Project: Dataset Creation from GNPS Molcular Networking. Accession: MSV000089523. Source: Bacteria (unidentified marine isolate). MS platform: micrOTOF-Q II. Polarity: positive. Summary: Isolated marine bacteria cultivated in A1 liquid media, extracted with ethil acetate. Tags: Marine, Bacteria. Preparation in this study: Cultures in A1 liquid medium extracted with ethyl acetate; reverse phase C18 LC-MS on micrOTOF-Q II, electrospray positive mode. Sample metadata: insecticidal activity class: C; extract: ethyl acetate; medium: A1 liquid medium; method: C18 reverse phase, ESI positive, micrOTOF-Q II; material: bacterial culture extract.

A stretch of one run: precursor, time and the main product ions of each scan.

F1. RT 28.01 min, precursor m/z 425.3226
strong (>30%): 423.307
medium (5-30%): 283.152 285.167 121.068 291.231 101.055 271.150 277.215
weak (<5%): 365.190 107.053 105.064 409.290 423.098 119.087 262.219

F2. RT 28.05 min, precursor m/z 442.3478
strong (>30%): 285.167 305.243 425.324 291.231 261.220
medium (5-30%): 121.066 349.271 271.159 286.172 91.049 105.070 292.234 306.243 267.153 93.065 426.336 133.088 119.079 262.221 301.249 107.064 299.182

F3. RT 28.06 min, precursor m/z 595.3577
strong (>30%): 595.361
medium (5-30%): 593.381
weak (<5%): 359.213 291.311 133.083 415.374 141.117 335.252 107.083 108.090 326.340 521.911 433.254 526.393 151.110 369.412 408.262 563.481 423.319 592.448 149.176 314.131

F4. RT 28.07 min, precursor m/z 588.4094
strong (>30%): 588.408 485.338 359.205
medium (5-30%): 291.231 360.205 573.389 486.353 335.252 121.057 133.084 442.308 574.404
weak (<5%): 385.214 289.231 586.403 315.177 487.354 117.066 311.179 445.321 107.100 293.185

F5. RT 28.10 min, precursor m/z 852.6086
strong (>30%): 852.602 836.564
medium (5-30%): 702.487 291.232 837.584 92.051 336.245 121.061 292.062 703.473 835.573 491.319 119.084 701.461 423.287 103.052 453.340 292.237 308.223 310.197 818.577 311.211

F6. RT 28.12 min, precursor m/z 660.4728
strong (>30%): 645.454 569.403 443.263 660.468 291.227
medium (5-30%): 121.065 646.454 335.254 570.403 133.081 511.368 627.443 444.262 105.065 135.080 459.279 317.244 658.497 299.183 119.072 357.226 131.067

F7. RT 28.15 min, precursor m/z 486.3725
strong (>30%): 305.245 315.177 291.229 469.351 329.192
medium (5-30%): 311.186 121.063 335.259 133.084 306.246 287.235 470.350 91.049 105.069 316.178 343.206 119.072 261.217 267.157 441.320 292.233 345.273

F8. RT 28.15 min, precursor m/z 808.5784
strong (>30%): 808.577
medium (5-30%): 792.550 658.463 657.451 791.544 291.230 659.454
weak (<5%): 292.236 335.245 133.083 793.562 599.407 107.070 247.195 261.216 715.473 336.259 600.414 89.056 121.066 343.210 498.328

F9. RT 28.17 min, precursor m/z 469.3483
strong (>30%): 291.226 315.181 305.254 121.064 327.171 277.220 467.312
medium (5-30%): 107.043 455.334 91.050 467.422 103.048 329.186 101.053 93.067 105.063 437.315 293.227 283.191 257.181 273.219 433.336

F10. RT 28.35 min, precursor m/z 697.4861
strong (>30%): 695.443 351.130 133.085 397.235 285.278 329.303 354.247 282.188 490.844 357.147 291.240 327.764 371.220 645.427 389.280 118.088 529.322 689.482 567.458 393.794 474.303 496.397

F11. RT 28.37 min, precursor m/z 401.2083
strong (>30%): 401.209
medium (5-30%): 277.212 365.304 399.288 295.221 359.140 121.100 359.246 129.027 386.327 267.286 305.223 360.669
weak (<5%): 306.245 327.279 296.222 105.087 337.119 117.076 294.235 384.376 266.116

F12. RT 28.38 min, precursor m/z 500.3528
strong (>30%): 271.153 500.357
medium (5-30%): 397.293 272.146 291.229 121.071 469.344 359.205
weak (<5%): 485.343 486.349 105.067 347.250 343.207 398.285 305.253 333.237 131.098 271.937 292.251 101.070 450.316 95.077
